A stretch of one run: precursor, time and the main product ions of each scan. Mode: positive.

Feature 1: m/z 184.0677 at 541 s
102.115 100.0
102.077 59.7
126.969 50.9
127.966 47.4
100.963 45.6
107.077 43.8
97.052 40.4
97.046 36.8
100.957 35.1
97.058 22.8
100.970 22.8

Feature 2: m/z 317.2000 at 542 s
95.079 100.0
102.122 96.5
95.085 90.7
95.073 71.8
107.084 71.4
119.081 64.5
109.104 62.2
95.091 57.1
133.103 54.1
105.069 48.7
189.053 47.5
161.133 43.6
95.066 32.8
121.099 29.7
103.125 27.4
95.097 27.0
123.113 26.6
111.077 21.2

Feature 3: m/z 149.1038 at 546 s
117.045 100.0
117.052 74.2
117.038 58.1

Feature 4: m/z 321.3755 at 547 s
102.128 100.0
102.122 85.9
102.135 57.9
109.098 38.3
102.115 34.0
109.104 32.8
97.102 30.2
179.144 26.8
97.108 25.5
97.096 23.8
121.092 23.8
179.135 22.6
121.099 21.3
95.085 20.4
161.125 20.0
179.153 20.0
109.091 19.6
102.141 18.3
97.115 16.2
109.065 15.7
111.043 15.7
123.113 15.7
154.070 14.9
160.988 14.5
161.117 14.5
105.076 14.0
109.058 14.0
109.111 14.0

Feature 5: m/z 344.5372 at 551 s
120.102 100.0
102.090 63.0
300.317 44.2
121.099 35.6
97.065 28.9
268.290 28.9
97.058 21.2
173.134 20.2
97.071 19.2
107.077 17.3
119.101 17.3
231.027 16.8
138.072 15.9

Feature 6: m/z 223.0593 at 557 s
207.030 100.0
190.996 94.8
145.107 55.7
157.111 42.3
191.998 42.3
209.073 36.1
209.000 35.1
133.015 33.0
115.962 32.0
146.103 32.0
209.055 32.0
143.079 30.9
164.977 30.9
156.118 29.9
100.028 27.8
99.970 25.8
115.034 25.8
99.964 24.7

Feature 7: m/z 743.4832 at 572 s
649.835 100.0
411.651 81.5
411.677 55.6
119.088 54.6
119.081 51.9
222.032 38.0
411.754 37.0
649.965 37.0
121.099 35.2
121.092 33.3
330.087 31.5
149.128 30.6
222.023 30.6
401.866 30.6
649.868 29.6
149.136 28.7
223.065 28.7
330.075 28.7
367.324 28.7
405.221 28.7
405.234 28.7
408.154 27.8
95.085 26.9
193.109 26.9
254.197 26.9
119.094 25.9
593.308 25.9
124.073 24.1

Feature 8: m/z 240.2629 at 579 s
119.074 100.0
119.081 78.3
102.122 71.0
105.069 66.7
102.128 63.8
105.076 63.8
119.067 63.8
95.079 53.6
105.063 53.6
117.066 47.8
195.099 44.9
113.967 43.5
174.139 43.5
102.115 42.0
142.995 42.0
174.130 42.0
95.085 40.6
102.135 40.6
109.098 39.1
117.072 39.1
160.094 39.1
169.097 39.1
182.097 37.7
195.108 37.7
211.154 37.7
113.960 36.2
109.104 34.8
116.058 34.8

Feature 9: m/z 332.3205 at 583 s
158.979 100.0
156.984 83.8
194.089 82.4
143.094 62.2
121.099 59.5
135.081 45.9
119.088 43.2
152.066 43.2
227.181 41.9
123.042 40.6
193.126 40.6
222.023 40.6
149.128 39.2
105.069 36.5
136.109 36.5
149.050 36.5
157.008 36.5
157.056 36.5
183.110 36.5
261.006 36.5
95.054 35.1

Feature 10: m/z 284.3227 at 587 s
284.324 100.0
111.117 35.6
189.044 35.6
149.019 31.6
181.113 21.5
95.085 19.2
161.149 18.1
205.052 17.5
240.190 16.9
95.091 16.4
102.128 15.3
210.223 14.1

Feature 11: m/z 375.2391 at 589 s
95.085 100.0
95.079 88.7
109.098 80.0
107.084 72.2
109.091 70.5
121.099 68.7
121.092 66.1
283.265 66.1
109.104 60.9
107.077 59.1
97.096 56.5
95.091 54.8
107.090 52.2
117.066 52.2
283.254 49.6
161.125 46.1
283.275 44.3
317.166 44.3
109.111 43.5
317.177 43.5
97.090 42.6
148.121 42.6
131.081 40.9
135.125 40.9
344.290 40.0
148.114 39.1
133.095 38.3
198.065 38.3

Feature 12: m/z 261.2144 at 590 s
125.094 100.0
125.087 95.7
105.069 89.1
171.118 87.0
105.063 80.4
122.093 80.4
95.079 76.1
121.099 76.1
119.081 73.9
171.110 73.9
121.092 71.7
140.975 71.7
205.088 71.7
247.169 71.7
122.100 67.4
129.024 67.4
136.955 67.4
109.098 65.2
119.074 65.2
95.085 63.0
136.947 63.0
205.098 63.0
107.084 60.9
247.159 60.9
251.128 60.9
140.983 58.7
145.061 58.7
177.008 58.7

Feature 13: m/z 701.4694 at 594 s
411.651 100.0
411.754 91.7
411.677 87.5
649.868 62.5
649.965 54.2
353.161 50.0
353.150 43.8
649.835 41.7
649.932 41.7
238.078 38.5
238.088 38.5
143.147 36.5
113.134 34.4
223.055 34.4
172.091 33.3
284.174 32.3
373.178 32.3
95.085 31.2
209.147 31.2
240.180 31.2
127.105 30.2
213.152 30.2
353.173 30.2
373.166 30.2
223.046 29.2
252.893 29.2
409.335 29.2
411.729 29.2

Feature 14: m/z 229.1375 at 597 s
157.095 100.0
109.098 86.9
141.058 86.9
117.066 84.2
116.969 76.3
141.103 73.7
101.929 63.1
131.074 63.1
133.015 63.1
95.091 60.5
168.091 57.9
95.097 42.1
163.983 42.1
95.085 39.5

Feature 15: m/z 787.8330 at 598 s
169.122 100.0
411.677 90.1
184.065 74.9
109.098 65.6
411.754 60.9
411.651 55.6
649.835 55.6
151.112 49.7
298.339 49.7
133.088 49.0
649.965 37.1
229.138 31.8
341.198 27.8
131.088 26.5
219.127 26.5
534.320 25.8
127.098 24.5
167.063 23.2
260.063 22.5
410.737 21.9
342.231 20.5

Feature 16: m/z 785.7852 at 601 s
411.651 100.0
184.074 91.9
411.677 90.3
184.065 83.1
411.754 77.4
127.112 54.8
184.082 49.2
649.835 45.2
169.114 42.7
127.119 41.1
311.244 40.3
184.056 37.1
298.339 36.3
127.105 34.7
169.122 32.3
311.233 32.3
411.729 32.3
533.469 29.0
372.663 28.2
298.328 27.4
345.234 27.4
561.267 27.4
426.301 26.6
169.105 25.8
239.157 25.8
298.350 25.8
375.193 25.8
523.221 25.8

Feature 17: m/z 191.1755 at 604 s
107.077 100.0
151.065 69.8
153.070 67.4
105.063 58.2

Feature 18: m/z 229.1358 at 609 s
126.962 100.0
157.095 76.5
129.017 60.8
126.998 58.8
110.002 54.9
101.961 52.9
115.962 49.0
147.041 45.1
128.959 39.2
155.943 39.2
180.106 37.3

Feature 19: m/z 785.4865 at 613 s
184.065 100.0
411.651 71.0
411.677 47.3
649.965 47.3
649.835 42.6
335.009 37.9
343.207 32.5
411.754 26.0
337.000 23.7
431.312 21.9
336.021 21.3
412.102 21.3
104.108 20.1
722.510 18.9
258.131 17.7
592.334 16.6
582.345 15.4
596.406 14.8
105.037 14.2
255.140 14.2
409.078 14.2
783.495 14.2

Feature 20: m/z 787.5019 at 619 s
184.065 100.0
411.754 91.8
184.056 77.9
184.074 75.4
411.677 75.4
411.651 62.3
335.009 54.1
649.965 52.4
649.835 49.2
649.868 49.2
335.021 48.4
133.081 45.9
133.088 43.4
783.459 39.4
184.082 37.7
377.250 34.4
785.451 34.4
783.441 32.8
171.967 31.2
184.048 29.5
334.997 29.5
133.073 28.7
785.469 28.7
155.104 27.9
268.758 27.9
397.105 27.9
335.276 27.1
377.238 27.1

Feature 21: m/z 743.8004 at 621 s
411.651 100.0
411.677 56.2
411.754 50.0
649.835 46.9
649.868 46.9
283.190 40.6
214.015 38.3
217.082 35.9
109.104 35.2
177.101 34.4
216.017 34.4
109.098 33.6
695.421 33.6
216.008 32.8
214.006 32.0
283.201 32.0
245.066 31.2
151.112 29.7
309.175 29.7
337.268 29.7
695.438 29.7
716.038 29.7
184.074 28.9
217.073 28.9
155.967 28.1
177.110 28.1
245.076 28.1
133.088 27.3

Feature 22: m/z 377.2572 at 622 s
95.085 100.0
95.079 93.3
109.098 80.8
95.091 65.8
109.104 61.7
96.091 60.8
96.085 57.5
109.091 52.5
95.073 50.8
120.088 36.7
162.126 36.7
124.137 35.8
96.097 32.5
162.134 32.5
148.121 31.7
136.124 30.8
162.118 30.8
136.116 30.0
124.130 28.3
157.095 28.3
179.127 28.3
96.078 27.5
110.108 27.5
120.081 27.5
158.979 27.5
319.182 27.5
95.097 25.8
120.095 25.8

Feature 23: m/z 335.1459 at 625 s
95.085 100.0
95.079 87.4
95.091 57.2
184.988 44.3
95.073 40.0
156.984 35.7
140.998 34.8
109.098 32.9
198.995 27.1
107.084 24.9
167.006 24.6
170.994 20.3
135.081 18.8
233.136 17.8
95.097 17.5
135.110 17.2
121.106 16.6
123.078 16.3
154.993 16.3
130.994 16.0
207.039 15.7
174.986 15.4

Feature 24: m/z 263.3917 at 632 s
95.085 100.0
95.079 94.9
95.073 72.1
105.069 69.9
105.063 67.6
95.091 64.7
123.106 63.2
97.102 55.1
97.096 52.2
105.076 50.7
123.113 48.5
109.098 44.8
95.066 44.1
105.056 44.1
109.091 36.8
123.099 36.0
97.108 28.7
109.104 28.7
95.097 24.3
123.120 22.8
104.946 22.1
105.082 22.1
166.981 22.1
171.110 22.1
183.041 22.1
97.090 20.6
183.050 20.6
96.085 19.8

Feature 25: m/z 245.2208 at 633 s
105.069 100.0
105.076 90.0
107.084 80.0
105.063 74.3
95.079 70.0
102.122 70.0
107.090 67.1
95.073 55.7
105.082 54.3
95.085 52.9
143.056 51.4
107.077 50.0
152.999 50.0
95.066 48.6
102.128 48.6
102.115 47.1
119.081 47.1
157.016 45.7
159.075 45.7
143.064 44.3
175.087 44.3
95.060 42.8
119.074 42.8
143.087 42.8
175.079 42.8
112.999 41.4
130.943 41.4
153.007 41.4

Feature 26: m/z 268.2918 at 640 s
95.085 100.0
95.079 82.6
95.091 56.5
119.081 49.3
119.088 44.2
107.090 37.7
155.080 37.0
107.084 34.8
133.103 34.8
121.113 34.1
133.095 34.1
121.106 32.6
95.073 31.9
155.088 31.9
138.969 29.0
199.148 28.3
199.139 27.5
124.116 26.8
155.072 26.8
138.976 26.1
133.110 24.6
105.043 23.9
121.120 23.9
119.074 23.2
221.059 23.2
105.050 22.5
135.103 22.5
153.031 22.5

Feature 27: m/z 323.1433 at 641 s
97.058 100.0
97.065 73.1
97.052 65.7
105.069 64.2
107.084 55.2
164.137 53.7
145.061 50.7
189.088 50.7
145.053 49.2
189.096 49.2
102.128 47.8
105.063 47.8
146.049 46.3
160.062 46.3
164.146 46.3
166.080 46.3
185.049 46.3
205.079 46.3
109.104 44.8
136.109 44.8
179.178 44.8
117.961 43.3
136.101 43.3
107.090 41.8
145.069 41.8
174.944 41.8
185.057 41.8
114.959 40.3

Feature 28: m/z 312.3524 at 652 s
312.355 100.0
189.053 62.5
102.122 55.7
95.085 23.2
139.006 18.7
95.079 17.7
151.143 17.7
185.118 17.2
189.988 16.7
135.110 16.3
165.132 15.8
199.031 15.8
95.091 15.3
121.099 15.3
150.138 15.3
107.084 14.3
149.112 14.3
172.166 14.3

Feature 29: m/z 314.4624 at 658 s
102.122 100.0
102.128 95.2
102.115 46.7
102.135 45.9
97.102 45.2
97.096 43.0
111.117 34.4
111.110 30.0
97.108 28.9
189.044 24.1
95.079 23.7
189.053 22.2
95.085 20.4
111.124 19.6
97.090 19.3
135.110 19.3
135.118 18.5
131.044 15.2
95.073 14.8
97.065 13.7
168.074 13.3
97.115 12.6
189.035 12.6
199.139 12.6
98.031 11.9
103.125 11.9
147.110 11.9
95.036 11.5

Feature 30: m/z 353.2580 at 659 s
224.034 100.0
224.024 74.2
224.043 60.7
256.013 59.6
254.025 51.7
256.003 51.7
169.006 48.3
254.035 48.3
168.998 47.2
152.968 41.6
254.015 41.6
256.023 40.5
168.099 39.3
168.107 37.1
223.037 36.0
100.110 32.6
135.155 32.6
152.976 32.6
220.031 32.6
254.045 32.6
102.128 31.5
109.104 31.5
169.014 31.5
220.040 31.5
255.028 31.5
223.027 30.3
97.096 29.2
185.014 29.2

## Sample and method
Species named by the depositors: Fungi
Mass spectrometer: micrOTOF
Preparation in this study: Crude extracts of fungal pure cultures analysed by UPLC-HR-ESI-MS/MS on a micrOTOF instrument.
Run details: method: UPLC-HR-ESI-MS/MS micrOTOF; setting: root endosphere of plants, Europe; material: crude extract of pure culture
Data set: Metabolomics-based chemotaxonomy of root endophytic fungi - UPLC-HR-ESI-MS/MS dataset
Accession: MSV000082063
